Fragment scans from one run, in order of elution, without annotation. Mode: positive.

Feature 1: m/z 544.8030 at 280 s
455.222 ... 23 / 364.724 ... 24 / 263.090 ... 39 / 244.130 ... 28 / 229.119 ... 40 / 227.103 ... 36 / 217.135 ... 30 / 213.089 ... 36 / 206.102 ... 23 / 187.145 ... 23
187.108 ... 30 / 183.114 ... 37 / 173.130 ... 35 / 157.135 ... 22 / 157.100 ... 28 / 155.080 ... 32 / 148.059 ... 33 / 143.082 ... 47 / 129.102 ... 100 / 120.080 ... 24
110.072 ... 25 / 104.053 ... 23

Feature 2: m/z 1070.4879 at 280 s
681.359 ... 11 / 680.360 ... 13 / 593.325 ... 19 / 479.228 ... 13 / 461.217 ... 18 / 447.260 ... 18 / 446.259 ... 100 / 428.251 ... 12 / 392.200 ... 10 / 367.141 ... 10
366.136 ... 32 / 330.183 ... 15 / 282.146 ... 11 / 261.163 ... 12 / 251.123 ... 14 / 230.147 ... 11 / 205.090 ... 10 / 204.085 ... 66 / 186.075 ... 17 / 168.066 ... 13
138.055 ... 19 / 126.055 ... 12

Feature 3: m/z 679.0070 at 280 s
348.146 ... 19 / 315.159 ... 25 / 267.149 ... 18 / 236.111 ... 21 / 235.110 ... 22 / 229.116 ... 21 / 227.158 ... 20 / 226.152 ... 25 / 212.104 ... 18 / 201.120 ... 42
186.122 ... 29 / 183.110 ... 30 / 172.108 ... 21 / 159.089 ... 41 / 159.074 ... 20 / 157.099 ... 23 / 156.080 ... 20 / 141.101 ... 29 / 129.102 ... 100 / 120.081 ... 52
110.071 ... 36 / 104.051 ... 26

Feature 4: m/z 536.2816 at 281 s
447.263 ... 11 / 446.260 ... 46 / 428.249 ... 9 / 349.207 ... 13 / 330.180 ... 9 / 282.144 ... 11 / 279.115 ... 17 / 252.123 ... 15 / 251.121 ... 100 / 248.160 ... 28
233.165 ... 14 / 230.150 ... 9 / 207.110 ... 14 / 206.100 ... 50 / 199.107 ... 10 / 181.097 ... 12 / 171.112 ... 12 / 147.112 ... 14 / 130.065 ... 9 / 129.102 ... 11
120.081 ... 61 / 104.053 ... 21

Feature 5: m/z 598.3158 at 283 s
499.243 ... 21 / 452.208 ... 23 / 425.232 ... 20 / 417.715 ... 23 / 312.156 ... 40 / 299.137 ... 25 / 258.110 ... 26 / 250.119 ... 20 / 229.155 ... 38 / 227.150 ... 25
215.099 ... 27 / 213.084 ... 29 / 201.122 ... 34 / 199.143 ... 54 / 187.142 ... 21 / 171.150 ... 24 / 171.081 ... 25 / 169.133 ... 50 / 136.075 ... 67 / 129.101 ... 100
120.080 ... 34 / 110.072 ... 26

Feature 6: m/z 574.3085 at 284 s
451.267 ... 16 / 356.143 ... 14 / 350.219 ... 17 / 285.191 ... 14 / 251.150 ... 15 / 237.134 ... 100 / 227.104 ... 13 / 223.156 ... 13 / 220.107 ... 17 / 214.116 ... 12
209.138 ... 23 / 186.123 ... 34 / 170.059 ... 20 / 166.060 ... 37 / 159.092 ... 90 / 141.103 ... 18 / 134.044 ... 14 / 132.079 ... 15 / 130.065 ... 17 / 129.102 ... 53
120.080 ... 19 / 110.072 ... 41

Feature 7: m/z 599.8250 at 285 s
418.212 ... 20 / 312.156 ... 37 / 269.157 ... 25 / 229.154 ... 56 / 216.133 ... 25 / 214.125 ... 26 / 213.084 ... 35 / 211.136 ... 21 / 201.124 ... 33 / 197.127 ... 37
187.107 ... 21 / 185.093 ... 20 / 183.108 ... 19 / 173.126 ... 19 / 170.139 ... 27 / 169.134 ... 50 / 167.084 ... 24 / 136.075 ... 27 / 129.102 ... 100 / 127.086 ... 28
120.081 ... 28 / 110.072 ... 39

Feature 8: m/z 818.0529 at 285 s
630.296 ... 36 / 484.274 ... 31 / 458.230 ... 23 / 371.195 ... 96 / 344.159 ... 23 / 343.207 ... 30 / 301.155 ... 44 / 300.153 ... 76 / 286.152 ... 22 / 231.099 ... 23
229.116 ... 88 / 216.094 ... 24 / 202.126 ... 23 / 201.122 ... 100 / 195.078 ... 22 / 186.122 ... 22 / 185.164 ... 35 / 183.149 ... 29 / 143.121 ... 29 / 136.071 ... 28
129.102 ... 63 / 120.080 ... 30

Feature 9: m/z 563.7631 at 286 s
497.213 ... 10 / 400.163 ... 17 / 382.186 ... 14 / 382.151 ... 9 / 364.176 ... 8 / 285.134 ... 13 / 265.117 ... 11 / 263.108 ... 7 / 257.140 ... 9 / 238.126 ... 14
237.123 ... 100 / 235.119 ... 39 / 219.135 ... 6 / 207.123 ... 12 / 201.123 ... 9 / 193.098 ... 10 / 192.103 ... 20 / 174.091 ... 10 / 166.061 ... 19 / 136.075 ... 34
120.081 ... 24 / 110.071 ... 23

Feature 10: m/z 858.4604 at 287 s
858.466 ... 44 / 769.437 ... 38 / 768.435 ... 47 / 647.313 ... 37 / 612.292 ... 34 / 568.317 ... 100 / 498.280 ... 57 / 497.282 ... 99 / 486.208 ... 47 / 480.261 ... 50
460.233 ... 44 / 412.186 ... 41 / 401.220 ... 50 / 373.134 ... 44 / 344.146 ... 56 / 268.129 ... 37 / 247.150 ... 34 / 229.155 ... 53 / 226.157 ... 39 / 213.086 ... 43
169.137 ... 34 / 120.081 ... 55

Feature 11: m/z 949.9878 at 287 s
949.981 ... 100 / 941.954 ... 22 / 940.461 ... 21 / 892.942 ... 22 / 885.925 ... 19 / 881.937 ... 18 / 615.307 ... 20 / 525.268 ... 21 / 341.215 ... 18 / 325.184 ... 20
289.086 ... 18 / 242.186 ... 22 / 228.136 ... 39 / 216.099 ... 18 / 200.140 ... 34 / 183.147 ... 19 / 183.112 ... 17 / 175.118 ... 18 / 167.089 ... 18 / 147.112 ... 19
129.103 ... 47 / 101.069 ... 22

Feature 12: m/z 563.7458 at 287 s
497.198 ... 15 / 400.148 ... 10 / 382.177 ... 9 / 382.140 ... 6 / 364.169 ... 6 / 285.125 ... 9 / 265.113 ... 6 / 257.128 ... 11 / 238.118 ... 16 / 237.115 ... 100
235.110 ... 36 / 207.117 ... 11 / 201.117 ... 6 / 192.095 ... 13 / 174.087 ... 9 / 166.056 ... 11 / 159.088 ... 6 / 137.075 ... 6 / 136.072 ... 35 / 129.099 ... 9
120.078 ... 15 / 110.068 ... 24

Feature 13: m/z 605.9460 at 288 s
589.254 ... 16 / 490.205 ... 16 / 441.187 ... 23 / 400.144 ... 19 / 282.108 ... 18 / 238.120 ... 16 / 237.114 ... 61 / 235.110 ... 92 / 212.102 ... 16 / 207.115 ... 27
201.114 ... 17 / 200.138 ... 19 / 198.081 ... 28 / 195.079 ... 16 / 187.140 ... 19 / 187.098 ... 23 / 186.118 ... 18 / 136.072 ... 64 / 130.103 ... 27 / 129.100 ... 61
120.077 ... 45 / 110.068 ... 100

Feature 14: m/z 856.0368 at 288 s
630.259 ... 22 / 599.283 ... 66 / 487.208 ... 29 / 486.203 ... 86 / 468.195 ... 23 / 458.212 ... 76 / 416.166 ... 24 / 415.168 ... 98 / 373.125 ... 30 / 355.220 ... 24
344.199 ... 43 / 344.133 ... 100 / 343.198 ... 64 / 316.135 ... 45 / 300.147 ... 30 / 284.187 ... 31 / 256.158 ... 55 / 231.054 ... 29 / 203.059 ... 32 / 185.122 ... 52
171.144 ... 23 / 129.098 ... 47

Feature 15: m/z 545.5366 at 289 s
516.301 ... 17 / 471.259 ... 17 / 451.250 ... 21 / 356.131 ... 16 / 350.206 ... 40 / 285.183 ... 15 / 251.142 ... 18 / 238.128 ... 14 / 237.126 ... 100 / 227.093 ... 16
223.148 ... 13 / 220.101 ... 54 / 215.096 ... 15 / 209.133 ... 22 / 186.118 ... 41 / 170.055 ... 21 / 166.055 ... 55 / 159.087 ... 93 / 132.077 ... 22 / 130.061 ... 18
129.098 ... 77 / 110.068 ... 49

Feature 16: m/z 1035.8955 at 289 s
1035.896 ... 25 / 757.319 ... 19 / 756.314 ... 22 / 644.237 ... 37 / 643.236 ... 96 / 573.206 ... 19 / 572.202 ... 100 / 502.169 ... 25 / 501.166 ... 79 / 483.155 ... 10
474.177 ... 9 / 473.172 ... 26 / 455.159 ... 9 / 426.133 ... 9 / 389.086 ... 14 / 388.085 ... 65 / 360.089 ... 13 / 273.066 ... 25 / 256.163 ... 11 / 231.053 ... 22
185.124 ... 13 / 158.041 ... 13

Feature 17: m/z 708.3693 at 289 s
498.239 ... 11 / 451.254 ... 12 / 401.206 ... 10 / 350.208 ... 16 / 332.187 ... 16 / 310.169 ... 12 / 270.137 ... 13 / 262.153 ... 14 / 261.151 ... 69 / 240.126 ... 12
237.126 ... 18 / 234.160 ... 13 / 233.157 ... 100 / 220.102 ... 13 / 216.127 ... 18 / 201.118 ... 10 / 201.078 ... 15 / 187.101 ... 15 / 166.058 ... 13 / 159.085 ... 13
129.099 ... 35 / 120.077 ... 64

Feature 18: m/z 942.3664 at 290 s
942.359 ... 14 / 815.263 ... 13 / 757.312 ... 15 / 756.312 ... 22 / 645.234 ... 14 / 644.240 ... 17 / 643.239 ... 46 / 573.199 ... 28 / 572.201 ... 76 / 502.171 ... 23
501.167 ... 100 / 483.158 ... 16 / 473.173 ... 33 / 389.088 ... 17 / 388.086 ... 74 / 370.080 ... 18 / 273.064 ... 25 / 237.127 ... 14 / 231.055 ... 25 / 158.040 ... 20
130.044 ... 12 / 129.098 ... 14

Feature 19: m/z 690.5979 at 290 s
501.167 ... 41 / 426.134 ... 33 / 388.086 ... 54 / 355.221 ... 53 / 273.063 ... 45 / 256.156 ... 33 / 238.125 ... 31 / 231.055 ... 35 / 229.105 ... 30 / 211.134 ... 40
201.121 ... 34 / 199.066 ... 31 / 187.103 ... 37 / 185.124 ... 36 / 173.123 ... 31 / 158.039 ... 35 / 157.131 ... 41 / 147.074 ... 32 / 129.098 ... 100 / 120.077 ... 49
110.067 ... 40 / 102.051 ... 32

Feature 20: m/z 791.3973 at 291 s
758.395 ... 16 / 660.332 ... 14 / 659.326 ... 47 / 602.307 ... 12 / 451.252 ... 19 / 416.252 ... 16 / 350.207 ... 37 / 251.143 ... 19 / 240.129 ... 11 / 238.131 ... 14
237.128 ... 100 / 232.132 ... 10 / 220.102 ... 25 / 209.133 ... 22 / 187.066 ... 10 / 186.118 ... 21 / 175.113 ... 12 / 173.086 ... 10 / 166.057 ... 35 / 159.087 ... 29
129.098 ... 44 / 110.068 ... 21

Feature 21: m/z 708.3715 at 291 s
357.167 ... 22 / 350.204 ... 21 / 332.186 ... 20 / 261.154 ... 40 / 244.088 ... 24 / 237.125 ... 72 / 234.160 ... 21 / 233.158 ... 100 / 220.101 ... 31 / 209.133 ... 38
201.118 ... 24 / 201.082 ... 33 / 187.067 ... 30 / 186.116 ... 27 / 183.111 ... 20 / 167.075 ... 27 / 166.056 ... 36 / 136.073 ... 19 / 130.099 ... 23 / 129.098 ... 87
120.078 ... 88 / 110.069 ... 38

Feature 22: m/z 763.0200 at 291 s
472.320 ... 28 / 471.313 ... 34 / 424.180 ... 21 / 314.129 ... 20 / 295.136 ... 44 / 284.115 ... 26 / 267.141 ... 77 / 226.148 ... 72 / 213.082 ... 46 / 201.115 ... 36
183.145 ... 43 / 173.123 ... 26 / 169.093 ... 27 / 167.116 ... 22 / 147.108 ... 26 / 136.072 ... 48 / 129.119 ... 20 / 129.099 ... 57 / 126.051 ... 22 / 120.078 ... 100
110.068 ... 29 / 104.051 ... 20

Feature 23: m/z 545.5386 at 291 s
516.298 ... 25 / 355.158 ... 17 / 350.206 ... 20 / 290.153 ... 19 / 259.085 ... 15 / 251.141 ... 30 / 240.125 ... 14 / 238.125 ... 17 / 237.127 ... 53 / 220.104 ... 19
209.133 ... 19 / 201.117 ... 16 / 186.118 ... 17 / 183.112 ... 19 / 170.057 ... 14 / 166.057 ... 55 / 159.086 ... 100 / 143.115 ... 14 / 130.060 ... 23 / 129.099 ... 58
120.078 ... 37 / 110.069 ... 38

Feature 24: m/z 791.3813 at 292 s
758.377 ... 11 / 660.315 ... 21 / 659.311 ... 49 / 602.293 ... 12 / 451.242 ... 22 / 416.239 ... 17 / 356.126 ... 10 / 351.202 ... 9 / 350.200 ... 33 / 251.137 ... 13
240.122 ... 9 / 238.124 ... 11 / 237.122 ... 100 / 223.143 ... 10 / 220.096 ... 29 / 209.128 ... 22 / 186.113 ... 20 / 173.084 ... 10 / 166.052 ... 44 / 159.083 ... 33
129.096 ... 42 / 110.066 ... 15

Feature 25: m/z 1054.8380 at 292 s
1054.840 ... 49 / 843.394 ... 12 / 682.330 ... 13 / 659.317 ... 22 / 452.241 ... 15 / 451.243 ... 52 / 380.172 ... 26 / 372.177 ... 15 / 356.123 ... 17 / 351.201 ... 16
350.249 ... 12 / 350.200 ... 64 / 238.125 ... 36 / 237.121 ... 100 / 227.093 ... 14 / 221.095 ... 12 / 220.096 ... 26 / 209.131 ... 29 / 171.102 ... 12 / 166.051 ... 43
159.082 ... 14 / 129.095 ... 23

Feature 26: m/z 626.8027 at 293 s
625.000 ... 15 / 623.998 ... 100 / 623.000 ... 31 / 604.291 ... 8 / 451.240 ... 8 / 244.082 ... 11 / 240.121 ... 11 / 237.122 ... 17 / 227.087 ... 10 / 213.076 ... 15
201.128 ... 8 / 187.063 ... 17 / 183.138 ... 8 / 166.053 ... 10 / 159.082 ... 27 / 157.130 ... 9 / 136.068 ... 22 / 132.073 ... 9 / 129.095 ... 32 / 120.073 ... 15
110.065 ... 15 / 102.051 ... 11

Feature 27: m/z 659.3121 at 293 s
602.001 ... 28 / 552.741 ... 27 / 400.190 ... 36 / 237.130 ... 28 / 227.154 ... 31 / 227.098 ... 29 / 226.141 ... 50 / 221.116 ... 37 / 200.127 ... 41 / 187.097 ... 29
187.062 ... 37 / 186.111 ... 30 / 175.061 ... 28 / 173.080 ... 32 / 169.125 ... 28 / 159.082 ... 31 / 143.108 ... 34 / 136.068 ... 53 / 129.096 ... 100 / 120.075 ... 61
104.047 ... 30 / 101.063 ... 34

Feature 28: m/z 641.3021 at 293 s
327.151 ... 27 / 286.168 ... 33 / 251.136 ... 42 / 240.123 ... 65 / 237.123 ... 40 / 227.093 ... 33 / 223.142 ... 30 / 217.072 ... 31 / 187.096 ... 33 / 173.082 ... 32
166.053 ... 49 / 164.110 ... 43 / 159.083 ... 100 / 155.072 ... 29 / 143.107 ... 37 / 136.066 ... 43 / 132.073 ... 34 / 130.059 ... 29 / 129.095 ... 90 / 120.073 ... 57
110.064 ... 56 / 102.050 ... 35

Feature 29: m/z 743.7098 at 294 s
660.331 ... 32 / 659.331 ... 100 / 602.308 ... 29 / 543.298 ... 16 / 430.218 ... 17 / 416.249 ... 29 / 412.207 ... 27 / 359.182 ... 26 / 341.172 ... 29 / 315.123 ... 14
313.143 ... 26 / 258.138 ... 29 / 254.144 ... 19 / 232.135 ... 17 / 201.118 ... 29 / 186.119 ... 31 / 183.107 ... 20 / 175.114 ... 18 / 173.087 ... 28 / 159.083 ... 31
131.077 ... 25 / 129.099 ... 43

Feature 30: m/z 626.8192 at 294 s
625.021 ... 35 / 624.018 ... 100 / 623.019 ... 32 / 613.310 ... 16 / 542.002 ... 21 / 479.979 ... 15 / 284.110 ... 12 / 257.106 ... 13 / 244.159 ... 21 / 237.130 ... 26
226.146 ... 22 / 215.106 ... 14 / 213.084 ... 16 / 209.102 ... 18 / 187.101 ... 13 / 166.059 ... 13 / 159.088 ... 19 / 157.091 ... 13 / 136.072 ... 19 / 129.099 ... 37
120.077 ... 13 / 110.069 ... 28

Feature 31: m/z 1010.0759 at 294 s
905.397 ... 17 / 644.245 ... 23 / 643.240 ... 74 / 573.211 ... 20 / 572.204 ... 100 / 501.170 ... 99 / 474.181 ... 29 / 473.178 ... 41 / 458.224 ... 29 / 389.090 ... 27
388.089 ... 65 / 370.078 ... 23 / 356.237 ... 18 / 344.204 ... 20 / 343.200 ... 42 / 273.064 ... 48 / 231.055 ... 50 / 203.060 ... 18 / 201.116 ... 21 / 185.123 ... 31
143.081 ... 25 / 110.068 ... 18

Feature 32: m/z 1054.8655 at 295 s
1054.868 ... 46 / 852.010 ... 23 / 760.351 ... 22 / 682.336 ... 22 / 602.297 ... 22 / 591.312 ... 21 / 451.252 ... 39 / 416.247 ... 23 / 380.188 ... 30 / 350.208 ... 63
342.174 ... 36 / 237.129 ... 100 / 220.101 ... 43 / 209.132 ... 24 / 199.095 ... 24 / 186.118 ... 24 / 176.122 ... 22 / 173.125 ... 28 / 167.826 ... 22 / 166.056 ... 37
159.089 ... 27 / 129.098 ... 52

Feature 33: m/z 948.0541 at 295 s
944.844 ... 22 / 944.346 ... 18 / 855.393 ... 34 / 756.316 ... 52 / 643.236 ... 84 / 573.205 ... 41 / 572.203 ... 64 / 503.171 ... 22 / 502.173 ... 25 / 501.168 ... 80
473.173 ... 45 / 458.222 ... 28 / 433.235 ... 21 / 388.088 ... 100 / 343.197 ... 44 / 273.065 ... 46 / 272.163 ... 21 / 256.159 ... 31 / 231.054 ... 40 / 185.125 ... 28
158.040 ... 37 / 129.097 ... 25

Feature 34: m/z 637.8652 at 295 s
425.711 ... 11 / 387.197 ... 10 / 385.184 ... 9 / 344.185 ... 12 / 327.245 ... 9 / 326.242 ... 32 / 286.152 ... 8 / 284.137 ... 15 / 256.144 ... 8 / 235.141 ... 9
228.178 ... 16 / 227.175 ... 100 / 213.160 ... 22 / 200.184 ... 12 / 199.180 ... 73 / 199.143 ... 14 / 175.118 ... 20 / 171.149 ... 15 / 159.091 ... 10 / 136.075 ... 22
129.101 ... 12 / 110.070 ... 9

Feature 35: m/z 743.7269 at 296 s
660.351 ... 25 / 659.343 ... 79 / 602.332 ... 29 / 498.301 ... 31 / 430.226 ... 31 / 412.222 ... 28 / 359.191 ... 40 / 355.179 ... 29 / 341.186 ... 25 / 267.180 ... 25
258.143 ... 31 / 254.148 ... 28 / 244.103 ... 30 / 240.132 ... 37 / 201.124 ... 37 / 187.070 ... 30 / 185.092 ... 37 / 183.112 ... 27 / 173.091 ... 26 / 159.091 ... 46
131.079 ... 41 / 129.102 ... 100

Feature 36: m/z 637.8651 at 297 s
425.717 ... 16 / 362.206 ... 14 / 326.244 ... 30 / 281.219 ... 17 / 249.121 ... 19 / 237.136 ... 20 / 227.175 ... 100 / 213.087 ... 14 / 201.121 ... 16 / 200.140 ... 15
199.179 ... 68 / 199.143 ... 15 / 187.104 ... 14 / 185.126 ... 15 / 183.112 ... 16 / 175.120 ... 18 / 171.149 ... 18 / 159.091 ... 18 / 136.075 ... 43 / 129.103 ... 36
120.081 ... 18 / 110.071 ... 18

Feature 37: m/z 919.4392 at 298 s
695.826 ... 22 / 658.314 ... 21 / 551.254 ... 19 / 472.236 ... 25 / 415.239 ... 24 / 414.235 ... 100 / 397.207 ... 61 / 308.178 ... 17 / 283.139 ... 27 / 258.107 ... 55
215.138 ... 28 / 212.103 ... 44 / 195.108 ... 23 / 187.070 ... 23 / 186.087 ... 27 / 181.098 ... 21 / 173.127 ... 20 / 169.095 ... 21 / 155.078 ... 30 / 136.076 ... 22
130.067 ... 17 / 110.072 ... 21

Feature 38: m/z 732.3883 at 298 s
660.339 ... 32 / 659.340 ... 100 / 457.230 ... 34 / 416.262 ... 29 / 415.253 ... 49 / 345.223 ... 30 / 244.090 ... 31 / 227.098 ... 34 / 226.155 ... 42 / 215.138 ... 36
215.112 ... 39 / 213.086 ... 40 / 199.105 ... 36 / 188.142 ... 31 / 187.144 ... 69 / 185.091 ... 31 / 183.146 ... 30 / 173.127 ... 31 / 159.091 ... 74 / 141.064 ... 30
129.102 ... 64 / 120.079 ... 36

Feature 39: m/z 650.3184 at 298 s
373.132 ... 21 / 335.191 ... 21 / 284.121 ... 20 / 244.093 ... 23 / 237.134 ... 20 / 229.112 ... 19 / 226.154 ... 26 / 217.132 ... 19 / 213.088 ... 26 / 201.121 ... 25
195.090 ... 19 / 181.094 ... 22 / 171.085 ... 21 / 160.076 ... 20 / 159.090 ... 57 / 155.078 ... 37 / 136.077 ... 23 / 130.065 ... 22 / 129.101 ... 100 / 129.068 ... 19
120.079 ... 49 / 110.071 ... 79

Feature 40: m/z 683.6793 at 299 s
616.377 ... 22 / 446.271 ... 29 / 329.178 ... 16 / 320.159 ... 22 / 243.109 ... 19 / 242.146 ... 16 / 213.086 ... 16 / 207.112 ... 44 / 201.120 ... 15 / 200.138 ... 16
191.118 ... 32 / 187.070 ... 29 / 185.129 ... 17 / 175.120 ... 25 / 173.128 ... 19 / 173.089 ... 16 / 171.112 ... 25 / 155.080 ... 15 / 143.116 ... 15 / 129.102 ... 47
120.081 ... 100 / 110.071 ... 29

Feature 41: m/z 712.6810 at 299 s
446.270 ... 42 / 358.132 ... 22 / 288.200 ... 24 / 271.179 ... 27 / 244.098 ... 27 / 229.085 ... 24 / 227.100 ... 29 / 213.085 ... 40 / 207.110 ... 30 / 201.122 ... 35
187.070 ... 35 / 186.085 ... 24 / 185.091 ... 30 / 183.111 ... 24 / 173.093 ... 26 / 159.091 ... 34 / 155.086 ... 31 / 143.118 ... 23 / 129.101 ... 100 / 127.085 ... 22
120.080 ... 97 / 110.072 ... 32

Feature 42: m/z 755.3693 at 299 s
690.369 ... 31 / 451.264 ... 30 / 429.159 ... 31 / 350.217 ... 70 / 244.162 ... 34 / 240.098 ... 52 / 237.132 ... 84 / 220.107 ... 35 / 214.123 ... 40 / 213.086 ... 42
209.135 ... 34 / 201.083 ... 36 / 199.111 ... 29 / 189.123 ... 34 / 185.128 ... 34 / 173.128 ... 30 / 166.061 ... 44 / 159.087 ... 50 / 155.080 ... 30 / 129.101 ... 100
120.081 ... 61 / 110.072 ... 45

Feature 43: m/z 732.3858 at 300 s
640.850 ... 31 / 478.252 ... 39 / 344.162 ... 39 / 300.157 ... 30 / 284.168 ... 32 / 229.119 ... 62 / 226.152 ... 34 / 213.086 ... 39 / 209.105 ... 33 / 207.112 ... 36
201.123 ... 80 / 187.068 ... 36 / 185.091 ... 34 / 173.090 ... 32 / 169.096 ... 29 / 147.116 ... 29 / 141.102 ... 39 / 136.076 ... 41 / 129.102 ... 100 / 127.086 ... 29
120.082 ... 44 / 110.072 ... 45

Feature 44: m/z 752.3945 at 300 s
451.265 ... 29 / 380.190 ... 14 / 372.197 ... 14 / 350.217 ... 40 / 258.107 ... 26 / 245.076 ... 16 / 244.091 ... 41 / 238.138 ... 16 / 237.134 ... 100 / 220.108 ... 27
214.118 ... 18 / 209.139 ... 19 / 201.084 ... 17 / 189.123 ... 33 / 187.070 ... 28 / 185.129 ... 27 / 166.060 ... 57 / 159.091 ... 28 / 157.133 ... 15 / 129.102 ... 33
110.071 ... 32 / 102.056 ... 14

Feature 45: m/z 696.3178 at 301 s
620.326 ... 50 / 358.147 ... 33 / 316.117 ... 33 / 271.177 ... 34 / 258.143 ... 35 / 240.133 ... 67 / 235.104 ... 32 / 227.159 ... 37 / 219.148 ... 60 / 213.086 ... 49
212.098 ... 34 / 207.109 ... 73 / 201.123 ... 71 / 173.125 ... 35 / 171.072 ... 32 / 159.091 ... 39 / 143.084 ... 32 / 139.090 ... 31 / 136.076 ... 62 / 129.102 ... 100
120.080 ... 92 / 110.070 ... 72

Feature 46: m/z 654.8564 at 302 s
552.289 ... 8 / 551.290 ... 11 / 417.715 ... 28 / 312.228 ... 32 / 305.157 ... 10 / 284.137 ... 10 / 256.143 ... 14 / 244.089 ... 8 / 237.135 ... 9 / 235.142 ... 17
226.119 ... 8 / 214.159 ... 17 / 213.159 ... 100 / 211.144 ... 10 / 186.169 ... 15 / 185.163 ... 66 / 159.090 ... 9 / 141.103 ... 11 / 136.076 ... 26 / 129.103 ... 22
120.081 ... 18 / 110.071 ... 15

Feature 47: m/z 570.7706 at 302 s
497.214 ... 20 / 400.156 ... 28 / 382.185 ... 27 / 382.160 ... 17 / 313.187 ... 17 / 285.139 ... 18 / 245.130 ... 20 / 238.125 ... 21 / 237.120 ... 100 / 235.118 ... 55
207.122 ... 33 / 201.121 ... 21 / 197.127 ... 16 / 187.108 ... 16 / 185.093 ... 21 / 173.130 ... 16 / 166.061 ... 22 / 159.087 ... 17 / 136.076 ... 44 / 129.103 ... 42
120.078 ... 54 / 110.071 ... 49

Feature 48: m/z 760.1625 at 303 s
688.397 ... 30 / 468.754 ... 26 / 418.245 ... 28 / 363.163 ... 30 / 266.148 ... 24 / 237.132 ... 23 / 217.079 ... 26 / 215.142 ... 23 / 214.087 ... 27 / 204.131 ... 38
201.125 ... 32 / 199.064 ... 23 / 197.128 ... 24 / 195.114 ... 23 / 187.107 ... 33 / 186.124 ... 28 / 172.113 ... 36 / 169.130 ... 24 / 136.075 ... 45 / 129.103 ... 100
120.079 ... 24 / 110.071 ... 45

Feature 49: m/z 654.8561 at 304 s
385.179 ... 29 / 312.226 ... 27 / 284.141 ... 24 / 256.139 ... 21 / 237.129 ... 21 / 230.110 ... 20 / 226.121 ... 21 / 213.160 ... 82 / 201.120 ... 26 / 187.105 ... 25
187.069 ... 20 / 185.163 ... 100 / 183.148 ... 19 / 171.112 ... 27 / 168.100 ... 21 / 166.086 ... 19 / 147.078 ... 20 / 136.075 ... 75 / 129.102 ... 55 / 120.081 ... 31
110.070 ... 35 / 104.054 ... 24

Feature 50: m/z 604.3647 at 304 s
434.203 ... 21 / 421.185 ... 24 / 263.097 ... 22 / 252.131 ... 28 / 235.106 ... 23 / 226.155 ... 20 / 218.135 ... 22 / 213.087 ... 24 / 201.123 ... 47 / 173.126 ... 24
169.099 ... 25 / 168.103 ... 23 / 159.094 ... 25 / 159.077 ... 30 / 136.075 ... 35 / 133.085 ... 63 / 133.057 ... 22 / 131.083 ... 25 / 129.104 ... 100 / 120.082 ... 34
110.072 ... 63 / 99.095 ... 24

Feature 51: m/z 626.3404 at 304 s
626.345 ... 11 / 624.031 ... 38 / 623.029 ... 100 / 622.022 ... 9 / 559.018 ... 5 / 541.006 ... 24 / 540.009 ... 6 / 476.995 ... 4 / 457.986 ... 4 / 288.992 ... 4
215.139 ... 4 / 201.124 ... 4 / 175.122 ... 4 / 171.107 ... 5 / 169.098 ... 4 / 166.091 ... 4 / 159.089 ... 4 / 143.119 ... 5 / 136.075 ... 7 / 129.102 ... 5
120.080 ... 7 / 110.072 ... 7

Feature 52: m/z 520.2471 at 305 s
400.163 ... 10 / 382.185 ... 12 / 285.134 ... 16 / 265.118 ... 9 / 263.100 ... 6 / 257.141 ... 12 / 238.129 ... 12 / 237.123 ... 100 / 236.119 ... 7 / 235.118 ... 42
207.124 ... 17 / 193.098 ... 22 / 192.101 ... 16 / 176.108 ... 7 / 174.091 ... 14 / 166.061 ... 16 / 162.103 ... 7 / 137.079 ... 8 / 136.075 ... 45 / 120.080 ... 31
110.070 ... 26 / 101.071 ... 6

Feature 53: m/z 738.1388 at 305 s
451.265 ... 30 / 380.189 ... 24 / 356.144 ... 27 / 354.168 ... 23 / 350.217 ... 71 / 315.128 ... 47 / 244.092 ... 29 / 237.134 ... 100 / 229.113 ... 24 / 220.107 ... 41
217.082 ... 21 / 214.119 ... 30 / 203.137 ... 66 / 187.069 ... 39 / 186.123 ... 23 / 185.093 ... 21 / 166.060 ... 56 / 159.094 ... 48 / 132.102 ... 57 / 129.102 ... 66
115.050 ... 24 / 110.071 ... 30

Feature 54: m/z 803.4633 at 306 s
503.271 ... 36 / 486.291 ... 62 / 417.247 ... 53 / 398.241 ... 36 / 398.213 ... 30 / 397.244 ... 57 / 332.163 ... 40 / 314.146 ... 45 / 309.145 ... 31 / 299.175 ... 31
298.172 ... 100 / 280.167 ... 99 / 244.126 ... 36 / 201.124 ... 64 / 185.093 ... 66 / 173.132 ... 31 / 171.113 ... 70 / 167.080 ... 46 / 159.090 ... 40 / 129.101 ... 81
120.080 ... 63 / 110.070 ... 31

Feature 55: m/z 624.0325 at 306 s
624.033 ... 3 / 622.029 ... 100 / 558.015 ... 4 / 541.008 ... 2 / 540.004 ... 14 / 477.987 ... 7 / 475.992 ... 4 / 455.985 ... 3 / 415.972 ... 2 / 413.976 ... 2
393.968 ... 3 / 351.960 ... 1 / 331.952 ... 2 / 289.942 ... 1

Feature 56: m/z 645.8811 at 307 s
472.285 ... 21 / 401.226 ... 22 / 357.135 ... 20 / 296.146 ... 19 / 229.155 ... 23 / 227.100 ... 27 / 226.151 ... 27 / 221.140 ... 26 / 215.136 ... 30 / 212.143 ... 20
201.122 ... 26 / 177.112 ... 26 / 175.120 ... 20 / 167.084 ... 27 / 144.077 ... 32 / 143.078 ... 21 / 136.076 ... 43 / 133.085 ... 66 / 130.104 ... 27 / 129.101 ... 100
120.081 ... 47 / 110.073 ... 29

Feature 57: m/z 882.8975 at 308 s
855.414 ... 12 / 811.310 ... 24 / 757.348 ... 11 / 756.344 ... 26 / 696.282 ... 14 / 644.261 ... 26 / 643.259 ... 72 / 582.240 ... 13 / 573.224 ... 27 / 572.222 ... 97
502.187 ... 24 / 501.185 ... 100 / 474.193 ... 11 / 473.189 ... 41 / 438.184 ... 16 / 389.104 ... 18 / 388.101 ... 86 / 273.073 ... 29 / 256.166 ... 11 / 250.122 ... 15
231.062 ... 35 / 158.046 ... 19

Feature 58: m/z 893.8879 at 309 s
893.888 ... 100 / 885.380 ... 9 / 756.337 ... 10 / 696.279 ... 10 / 643.256 ... 19 / 601.577 ... 10 / 594.211 ... 11 / 573.229 ... 11 / 572.221 ... 31 / 502.188 ... 13
501.186 ... 49 / 473.189 ... 14 / 415.187 ... 11 / 388.100 ... 46 / 273.073 ... 21 / 250.120 ... 26 / 231.062 ... 39 / 158.044 ... 14 / 147.115 ... 10 / 130.084 ... 13
129.105 ... 12 / 104.052 ... 10

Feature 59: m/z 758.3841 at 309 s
758.391 ... 62 / 644.358 ... 25 / 456.218 ... 24 / 371.203 ... 26 / 300.188 ... 28 / 240.138 ... 25 / 213.088 ... 23 / 212.110 ... 24 / 203.074 ... 28 / 201.123 ... 38
201.092 ... 23 / 197.129 ... 34 / 187.107 ... 27 / 185.091 ... 38 / 175.120 ... 35 / 169.094 ... 32 / 167.084 ... 23 / 159.093 ... 35 / 129.102 ... 100 / 120.080 ... 35
110.071 ... 37 / 104.053 ... 26

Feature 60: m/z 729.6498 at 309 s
588.221 ... 31 / 473.296 ... 38 / 472.294 ... 68 / 359.200 ... 41 / 290.099 ... 33 / 270.106 ... 34 / 256.170 ... 35 / 229.120 ... 48 / 228.172 ... 33 / 227.106 ... 35
215.140 ... 48 / 213.086 ... 40 / 201.127 ... 50 / 200.111 ... 46 / 197.129 ... 40 / 167.087 ... 45 / 155.080 ... 44 / 143.118 ... 33 / 136.076 ... 54 / 129.103 ... 100
120.082 ... 57 / 110.071 ... 43

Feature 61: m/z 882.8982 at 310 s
811.311 ... 26 / 756.344 ... 19 / 696.283 ... 13 / 644.262 ... 17 / 643.260 ... 67 / 582.239 ... 14 / 573.225 ... 21 / 572.222 ... 87 / 502.187 ... 23 / 501.185 ... 100
473.190 ... 43 / 438.186 ... 19 / 389.105 ... 15 / 388.101 ... 95 / 370.091 ... 10 / 273.073 ... 33 / 256.166 ... 14 / 250.123 ... 21 / 231.062 ... 38 / 203.066 ... 14
185.129 ... 10 / 158.046 ... 24

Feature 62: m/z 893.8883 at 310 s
893.887 ... 100 / 697.287 ... 16 / 643.260 ... 33 / 573.223 ... 19 / 572.222 ... 52 / 501.181 ... 72 / 473.189 ... 40 / 388.100 ... 73 / 360.108 ... 27 / 273.073 ... 40
251.128 ... 17 / 250.125 ... 49 / 231.059 ... 32 / 229.120 ... 16 / 203.105 ... 23 / 201.122 ... 31 / 185.091 ... 19 / 183.151 ... 22 / 158.045 ... 39 / 147.111 ... 25
138.054 ... 15 / 120.080 ... 19

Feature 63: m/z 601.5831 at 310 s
518.734 ... 16 / 482.718 ... 18 / 455.179 ... 25 / 452.697 ... 17 / 384.151 ... 19 / 373.204 ... 24 / 289.178 ... 27 / 284.126 ... 17 / 231.060 ... 38 / 215.084 ... 17
212.109 ... 19 / 209.107 ... 16 / 203.065 ... 21 / 201.127 ... 27 / 166.062 ... 17 / 159.093 ... 36 / 156.099 ... 19 / 136.075 ... 27 / 130.090 ... 24 / 129.103 ... 100
120.082 ... 25 / 110.072 ... 24

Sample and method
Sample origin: Homo sapiens
MS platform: maXis
Preparation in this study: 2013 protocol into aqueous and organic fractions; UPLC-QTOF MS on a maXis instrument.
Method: aqueous extract, maXis
Material: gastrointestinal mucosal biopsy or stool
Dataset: Human dataset
